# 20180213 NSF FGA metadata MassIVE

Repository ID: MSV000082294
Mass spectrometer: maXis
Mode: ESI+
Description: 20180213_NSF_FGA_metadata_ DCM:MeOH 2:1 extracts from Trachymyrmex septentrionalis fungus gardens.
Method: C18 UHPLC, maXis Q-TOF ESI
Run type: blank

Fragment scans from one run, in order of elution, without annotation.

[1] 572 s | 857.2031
strong (>30%): 855.1937 857.1995
medium (5-30%): 719.5468 357.0721 359.0718 854.6252 372.0970 225.0680 772.9313 554.2043 246.8379 343.0083 171.1197 341.0231 509.2977 355.0410 137.0806 139.0827

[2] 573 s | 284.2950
strong (>30%): 284.2945
medium (5-30%): 194.8731 192.8771 231.9010 235.9119 240.2336 228.8958 202.8708 130.1271 241.8788 251.9180 217.8806 172.8619 200.2066 115.9565 199.0813 200.8683 216.8938

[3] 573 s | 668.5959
strong (>30%): 364.3565
medium (5-30%): 365.3617 668.5970 153.0025 305.2490 177.1681 551.5255 387.3365 392.3939 100.1154 622.0212 122.0146 284.2620 485.5048 501.5064 260.2483 360.0361 382.3645

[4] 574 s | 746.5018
strong (>30%): 195.0025
medium (5-30%): 551.5070 742.4960 743.4948 746.5060 552.5029 744.5483 577.4913
weak (<5%): 196.0110 321.2451 577.4348 371.1615 703.7628 519.2620 613.4988 743.6093 574.4838 483.0521

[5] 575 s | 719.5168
strong (>30%): 719.5183 453.2190 593.3799 327.0829 579.3599
medium (5-30%): 594.3714 580.3611 454.2188 551.5054 467.2336 595.3829 195.0025 95.0886 328.0691 468.2521 422.1820 640.9792 221.0792

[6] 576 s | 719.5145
strong (>30%): 327.0789 453.2215 593.3788 579.3656 594.3871
medium (5-30%): 551.5201 467.2333 595.3785 454.2195 580.3700 195.0048 328.0837 251.0547 125.0826 377.1953 225.0769 468.2374 716.6090

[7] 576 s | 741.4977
strong (>30%): 741.4957 195.0065
medium (5-30%): 551.5087 281.0615 720.4950 475.2539 573.4973 164.0064 345.2811 365.3664
weak (<5%): 167.9950 294.2850 341.0127 475.2829 344.9518 656.4030 688.3742 371.9825

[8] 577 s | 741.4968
strong (>30%): 741.4927
medium (5-30%): 195.0045 551.4944 364.3654 720.5067
weak (<5%): 367.2786 168.0007 552.5005 123.1147 713.5209 551.7885 166.1399 172.9726 178.9621 122.9716 421.2213 335.0116 622.0458

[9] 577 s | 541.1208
strong (>30%): 541.1171
weak (<5%): 283.0461 418.0543 167.0575 282.2933 167.9951 265.0274 168.0548 258.9268 538.5114 347.9721 221.8806 147.0662 301.0574 539.5092 326.9743 281.2850 326.9222

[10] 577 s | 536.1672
strong (>30%): 299.0623 281.0528 167.0554 300.0646 344.9749 149.0461
medium (5-30%): 326.9631 415.0389 147.0666 282.0544 225.0453 327.9590 282.2797 359.0411 417.0379 239.0933 301.0656 416.0298

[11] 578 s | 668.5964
strong (>30%): 364.3578 386.3362
medium (5-30%): 668.6042 365.3674 622.0210 177.1599 306.2516 666.5741 382.3632 282.3014 388.3342 163.1478 590.4972 341.3336 625.9293 281.0138 366.3618 445.2760

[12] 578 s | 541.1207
strong (>30%): 541.1191
weak (<5%): 301.0562 283.0474 281.0497 302.0551 284.0424 282.2810 300.0589 149.0433 299.0602 538.5384 283.2793 282.0486 150.0462 343.0181 417.0396 147.0635 167.0524

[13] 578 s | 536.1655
strong (>30%): 299.0633 281.0533
medium (5-30%): 167.0568 300.0620 149.0459 147.0668 415.0350 282.0540 359.0287 344.9770 326.9663 225.0444 282.2810 341.0201 301.0626 223.0625 283.0470 416.0408

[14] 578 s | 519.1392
strong (>30%): 299.0616 281.0522
medium (5-30%): 167.0555 149.0449 300.0628 147.0670 225.0462 282.0500 326.9679 283.0487 207.0326 223.0653 239.0986 301.0600 344.9838 345.9777 265.0213 221.0836

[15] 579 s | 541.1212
strong (>30%): 541.1230
weak (<5%): 301.0576 283.0524 302.0663 330.9661 151.0431 300.0582 328.9679 299.0600 282.2838 344.9712 282.0493 281.0522 167.0546 346.9743 417.0408 327.9632 538.5343

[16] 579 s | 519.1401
strong (>30%): 281.0523 299.0622 149.0443 147.0669 167.0585 300.0658 282.0493
medium (5-30%): 225.0411 326.9616 301.0644 344.9802 415.0363 223.0652 148.0700 327.9618 267.0024 345.9707 283.0273

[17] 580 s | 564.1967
strong (>30%): 310.3120 282.2868 561.4858 281.2965 561.5162 562.3360
medium (5-30%): 111.1151 255.2164 561.3987 123.1235 147.1239 309.3246 173.1366 241.1995 513.5339 562.5040 206.1650 217.1651

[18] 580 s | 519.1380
strong (>30%): 149.0462 281.0515 299.0605 239.0936 147.0647 167.0606 282.0477
medium (5-30%): 342.9938 345.9849 221.0858 450.3559 169.0474 123.1203 291.1240 283.0282 208.0196 249.0127 326.9707

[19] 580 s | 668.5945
strong (>30%): 364.3598 668.5930 622.0242 365.3568
medium (5-30%): 366.3704 386.3376 623.0295 362.3457 453.3910 137.0668 305.2390 120.9574 313.2734 666.7845 666.5852 97.0581 346.9923 665.6599

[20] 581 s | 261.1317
strong (>30%): 261.1310
medium (5-30%): 200.8774 108.0660 164.9727 173.0707 210.8996 213.8928 210.8540 231.9110 204.8651 160.0837 199.1161 187.1459 184.1051 230.8794

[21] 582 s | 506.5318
strong (>30%): 424.4504 254.2491 506.5355 282.2812 425.4538
medium (5-30%): 226.2181 310.3163 283.2806 377.1789 283.2285 406.4379 504.4413 191.0183 128.1079 417.2538 255.2584 225.2384 299.3068

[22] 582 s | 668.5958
strong (>30%): 364.3534
medium (5-30%): 622.0304 177.1637 386.3393 365.3547 240.0913 356.0678 666.5356 137.0100 488.2376 387.3575 475.4443 338.1537 540.0105 666.7958 258.2412 205.1095 483.3409

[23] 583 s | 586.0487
strong (>30%): 586.0543 558.0211 583.4913
medium (5-30%): 531.4656 584.4917 446.9185 348.7783 503.0451 584.2446 559.0138 137.1186 253.0181 584.2056 440.3120 189.1716 526.9855 529.4326 218.1525

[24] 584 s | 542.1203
strong (>30%): 542.1219 540.4524 148.9022 540.5507 540.5214 301.2551 149.0388
medium (5-30%): 498.4523 268.8128 98.1011 234.0375 539.5106 152.1407 388.3974 538.8355 421.1112 284.2788 485.3086

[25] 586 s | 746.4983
strong (>30%): 195.0028
medium (5-30%): 551.5056 742.5013 552.5079 95.0905 165.1680 475.2448 746.4952 189.1599
weak (<5%): 256.0055 577.5228 282.0518 325.0713 514.4844 339.2933 681.3182 250.0836 429.2332

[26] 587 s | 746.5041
strong (>30%): 195.0043
medium (5-30%): 551.5058 743.4990 744.5099 197.0121 95.0848 573.4783
weak (<5%): 743.4032 552.5081 123.1200 742.5079 417.2427 593.3802 167.9952 176.9962 744.8740 272.1583 531.3132

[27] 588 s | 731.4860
strong (>30%): 195.0024
medium (5-30%): 537.4810 731.4919 427.3206 667.9277 167.0573 181.0213 475.2328 245.2318 319.1418 168.0742 429.0994 232.9484 660.6061 728.4803 577.4879 196.0038 308.2873

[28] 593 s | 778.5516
strong (>30%): 719.5114 593.3760 720.5214 579.3682 453.2165 741.4941
medium (5-30%): 198.9784 594.3722 467.2394 327.0711 400.2129 580.3622 150.0410 251.1940 280.2636 105.0077 415.0335 721.5297

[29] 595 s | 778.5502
strong (>30%): 719.5134 720.5245 579.3655 593.3684 453.2184 454.2199 741.5042 467.2381
medium (5-30%): 327.0833 359.0338 719.4351 734.5399 223.0616 468.2505 167.9978 580.3575 112.1114 377.2064

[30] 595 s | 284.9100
strong (>30%): 215.8902 243.8818 233.9009 217.8777 220.8737 230.8617 232.8577 202.8679
medium (5-30%): 283.2796 228.8707 222.8887 222.8640 192.8658 240.8898 238.8827 187.8726 204.8660 228.8961

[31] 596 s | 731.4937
strong (>30%): 195.0034
medium (5-30%): 537.4807 731.4832 239.2323 310.2961 257.0361 175.1477 593.3740 476.2906 542.9272 115.9670 393.3203 695.7916 337.0179 245.2245 293.9609 332.9675 179.0951

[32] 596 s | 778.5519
strong (>30%): 719.5257 720.5217 741.4957 579.3741 593.3852 453.2244 579.3461
medium (5-30%): 593.3555 355.0758 408.2813 721.5096 282.0490 594.3543 593.4247 468.2359 548.2228 467.2481 115.9558

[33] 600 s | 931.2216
strong (>30%): 929.2244 931.2275
medium (5-30%): 355.0739 357.0666 356.0730 223.0656 287.0064 371.1013 431.0901 359.0644 361.0321 147.0657 300.0652 145.0920 268.9908 194.1826 299.0555 817.5768

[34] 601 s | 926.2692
strong (>30%): 355.0696
medium (5-30%): 359.0322 356.0707 371.1028 223.0662 429.1002 431.0889 372.1024 299.0647 225.0408 430.0880 281.0540 341.0307 207.0349 285.0277 373.1074 357.0584 447.1306

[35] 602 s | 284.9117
strong (>30%): 215.8885 202.8699 232.8662 192.8716 233.9027 204.8502 228.8630 210.8848
medium (5-30%): 230.8682 223.8832 221.8826 228.8931 133.9796 216.8913 173.8673 128.9208 131.0004 205.8758

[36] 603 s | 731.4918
strong (>30%): 195.0047 308.2952
medium (5-30%): 475.2831 167.9954 605.3674 144.9984 448.2298 462.2164 196.0071 175.1490 477.2902 580.5424 593.3628 309.3019 321.1827 199.0967 195.0447 238.2175

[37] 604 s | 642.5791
strong (>30%): 364.3593 642.5804
medium (5-30%): 386.3428 347.2527 311.2751 127.0313 597.4354 602.5049 155.0050 357.1444 549.1621 167.9933 451.4209 465.2296 251.1823 639.6408 344.2231 388.3534

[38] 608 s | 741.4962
strong (>30%): 741.5021
medium (5-30%): 415.0350 739.5160 551.4961 460.9685 573.5123 239.2321 221.0865 173.1325 195.0029 738.8569 510.4448 567.5016 299.2746 434.3802 461.0023 569.3792 459.2656

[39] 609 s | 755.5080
strong (>30%): 755.5112 198.9746 753.4512
medium (5-30%): 308.2872 563.4985 195.0042 585.4916 417.3494 611.4923 178.0888 143.0847 235.0945 409.1722 309.3055 573.2140 525.2596 194.0691 676.3984

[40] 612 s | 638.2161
strong (>30%): 310.3105
medium (5-30%): 311.3111 364.3690 205.0045 227.2115 118.9488 635.5095 385.1886 211.1005 327.1544 350.3412 344.9753 311.2669 134.9632 623.8171 635.9636 364.2119 431.4040

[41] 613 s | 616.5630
strong (>30%): 616.5667 332.2933
medium (5-30%): 287.0143 572.5068 333.2979 355.0788 239.1048 128.9791 357.0761 448.1799 613.5554 225.0509 317.0417 420.9976 149.0700 240.1000 331.1651 286.0156

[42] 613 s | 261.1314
strong (>30%): 261.1343
medium (5-30%): 195.0716 192.8748 156.0604 132.9904 116.9802 144.9631 227.0338 171.0899 167.0813 174.8615 145.0991 210.8857 257.8904 207.0935 170.0951 138.0904 184.1085

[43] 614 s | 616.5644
strong (>30%): 332.2925 616.5615
medium (5-30%): 333.2969 364.3569 167.9956 310.3054 327.9662 240.0950 422.2042 151.0545 226.0824 326.0625 403.1150
weak (<5%): 268.8261 301.0498 483.1699 359.0728 598.5797

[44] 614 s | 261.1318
strong (>30%): 261.1305
medium (5-30%): 119.9772 154.9841 167.9698 204.9882 215.8900 214.1104 213.8913 177.1169 189.1702 168.0795
weak (<5%): 203.1000 175.0670 144.0788

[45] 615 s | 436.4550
strong (>30%): 354.3694 355.3771
medium (5-30%): 303.0769 356.3854 287.0422 434.3799 396.4235 393.0339 211.0908 179.0343 317.2344 373.9926
weak (<5%): 349.1788

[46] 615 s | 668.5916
strong (>30%): 384.3176 386.3344 622.0197 666.7603 358.3092 625.5189 208.8946
medium (5-30%): 357.0588 342.0146 366.3611 666.5651 617.4084 100.1132 640.0887 175.1383 339.3669 652.1088 539.9942

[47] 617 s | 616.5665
strong (>30%): 332.2913 616.5589
medium (5-30%): 333.2954 334.2942 359.0604
weak (<5%): 477.1743 163.0609 196.1800 303.0624 358.0722 211.1477 417.0500 175.1432 576.0019 333.0606 564.5563 332.2541 569.4746

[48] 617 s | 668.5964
strong (>30%): 384.3204 364.3516 385.3478 214.0100 667.0862 401.0512 296.8621 123.9965 232.1128 253.1927 137.1300 229.0680 215.9750 527.7969 424.4243 226.9548 622.3989 622.0633

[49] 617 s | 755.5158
strong (>30%): 755.5107 308.2936
medium (5-30%): 753.4771 198.9784 475.2813 753.5604 149.0831 104.1071 303.2247 335.2245 450.9955 689.5933 137.1315 337.1126 139.9927 418.8756 145.1049 329.1620

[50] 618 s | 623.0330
strong (>30%): 623.0306 540.0040 558.0190
medium (5-30%): 477.9873 393.9744 455.9832 475.9928 351.9566 373.9730 415.9693 478.9809 540.9997 413.9778 289.9419 559.0158 269.9387 395.9725 354.9400

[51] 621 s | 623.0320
strong (>30%): 623.0362 540.0057 477.9912 558.0164 393.9752
medium (5-30%): 455.9877 475.9978 541.0132 415.9735 413.9792 351.9621 457.9820 291.9365 331.9555 269.9380 267.9494 373.9677 203.9751

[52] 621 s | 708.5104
strong (>30%): 551.3259 607.3915 495.2658 663.4564 552.3271 608.3933
medium (5-30%): 664.4555 496.2692 439.2057 609.4014 553.3337 467.2995
weak (<5%): 706.5081 551.2525 665.4708 219.0052 551.4250 552.5116

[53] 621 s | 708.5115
strong (>30%): 551.3280 495.2652 607.3929 663.4539 608.3958
medium (5-30%): 552.3385 439.2007 496.2724 664.4540 609.3920 665.4613 495.3938 440.2032 496.3116 553.3219 497.2662
weak (<5%): 440.1628 313.1938

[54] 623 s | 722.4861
strong (>30%): 685.4345
medium (5-30%): 551.3282 607.3885 495.2581 685.2358 663.4318 686.4159 552.3246 496.2708 497.3113 97.1034 497.2856 314.3047 439.2106 587.5849 252.1263 422.4323 257.0368

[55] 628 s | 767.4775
strong (>30%): 767.4736 198.9728
medium (5-30%): 216.9927 705.7236 552.3290 194.9961 559.5030 634.9891 552.5225 239.2345 397.1838 243.0783 581.4131 335.2858 587.0366 605.5150 668.5140 765.5745

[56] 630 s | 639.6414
strong (>30%): 310.3139
medium (5-30%): 184.1653 243.2118 282.2874 598.5010 355.1439 483.0135 574.0562 531.5303 389.3522 581.5556 360.3248 234.2242 513.9484 469.1866 293.1684 311.3210 265.2619

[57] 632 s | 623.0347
strong (>30%): 623.0297 540.0090 558.0161
medium (5-30%): 477.9880 393.9744 475.9930 415.9756 541.0118 289.9442 364.3576 413.9818 351.9652 287.9448 267.9407 309.9551 331.9593 268.9883 248.9824

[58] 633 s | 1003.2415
strong (>30%): 1003.2502 356.0679 357.0733 429.0933
medium (5-30%): 281.0534 341.0202 430.0905 355.0666 223.0685 224.0681 371.1089 416.0412 431.0933 342.0233 227.0348 282.0555 225.0347 503.1044

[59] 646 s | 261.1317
strong (>30%): 261.1323
medium (5-30%): 96.0563 186.9873 185.0425 228.8959 169.0915 191.0020

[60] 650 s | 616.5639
strong (>30%): 616.5725 332.2989
medium (5-30%): 533.4722 329.0723 614.3619 97.1035 235.9925 614.5585 481.2531 101.9641 556.9742 573.3461 390.2157 573.4144 613.5440 339.2943 572.5007 358.1758

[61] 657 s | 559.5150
strong (>30%): 557.4951 289.1642 188.1208 412.9651 323.1928 365.2787 480.4905 123.0787 556.5619 510.4879 155.9810 159.0344 366.9347 515.3506 375.1971 295.0870 556.3931
medium (5-30%): 233.2160

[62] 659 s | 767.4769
strong (>30%): 198.9754 767.4664
medium (5-30%): 503.3192 724.8026 489.2495 189.1666 189.0174 701.4253 475.2552 117.9867 216.9822 117.0922 199.9865 361.2414 176.0699 764.6644 199.0134 315.2180

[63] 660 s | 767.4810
strong (>30%): 767.4755 198.9745
medium (5-30%): 764.2107 495.0139 97.0691 185.9665 583.2574 350.9819 763.6698 225.2378 477.2126 388.2440 217.9803 475.2245 231.9563 175.1472 216.9824 163.1445

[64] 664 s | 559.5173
strong (>30%): 559.5121
medium (5-30%): 503.0233 247.2346 391.1491 509.4718 556.4917 452.2681 555.3375 297.0977 349.1180 322.0706 359.1583 308.1838 243.9972 453.4500 540.5432 347.0179 543.1136

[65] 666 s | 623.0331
strong (>30%): 623.0332 540.0059 558.0172 477.9925 393.9638
medium (5-30%): 415.9742 457.9881 413.9771 475.9892 331.9482 621.5215 541.0137 188.0145 112.1169 620.3580 125.9936 208.9903 349.9633

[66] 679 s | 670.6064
strong (>30%): 670.6149 386.3398
medium (5-30%): 387.3362 126.1364 350.9973 120.9693 226.9687 532.9614 655.4399 414.3771 535.2650 364.3645 433.2800 370.2125 586.9915 198.9937 360.0155 383.3271

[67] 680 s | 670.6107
strong (>30%): 670.6114 386.3429
medium (5-30%): 387.3442 287.9283 279.0243 144.0017 587.5825 176.0691 382.2646 425.0357 667.5865 95.0839 380.0341 618.4054 553.4684 306.1175 310.1602 667.4011

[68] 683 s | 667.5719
strong (>30%): 386.3369 387.3461 163.0353 139.1462 324.9872 625.5040 223.1544 491.2165
medium (5-30%): 622.0319 664.6038 631.5810 441.9226 477.9913 383.2044 315.2284 587.0049 622.5854 532.9946

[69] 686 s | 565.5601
strong (>30%): 282.2766 310.3083
medium (5-30%): 281.2947 311.3152 327.3237 562.5192 309.3308 310.2656 565.5583 255.0565 300.3066 202.0246 299.3406 299.2997 319.0611 546.3312 428.5159 295.0268

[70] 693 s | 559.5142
strong (>30%): 559.5086
medium (5-30%): 163.1564 206.0917 399.3693 373.6632 557.4800 163.0044 226.9468 253.0557 523.8730 492.9883 419.0018 479.4390 517.2484 517.0718 303.2444 290.9616 357.2650

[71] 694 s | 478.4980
strong (>30%): 396.4226 478.4916
medium (5-30%): 159.0151 245.0698 445.2558 167.0056 194.0450 271.0480 397.4299 476.4375 437.0047 475.3199

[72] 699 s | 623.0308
strong (>30%): 623.0307 540.0070 558.0142
medium (5-30%): 393.9799 477.9927 413.9749 539.1770 415.9852 619.3748 125.9952 310.9897 541.0015 393.2589 455.9978 474.9176 496.0179 559.0234 620.5910

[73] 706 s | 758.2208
strong (>30%): 299.0623 195.0058 341.0146 359.0358 281.0522 221.0821 355.0655
medium (5-30%): 416.0414 225.0440 475.0060 503.1506 239.1119 285.0090 430.0954 415.0432 342.0205 398.4001 429.0691

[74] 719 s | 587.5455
strong (>30%): 587.5527
medium (5-30%): 135.0587 361.3275 162.1254 282.2768 584.5093 231.1124 285.2469 585.2655 247.0899 434.3915 177.0168 133.9766 558.0276 377.3792 584.9847 545.4955 585.5475
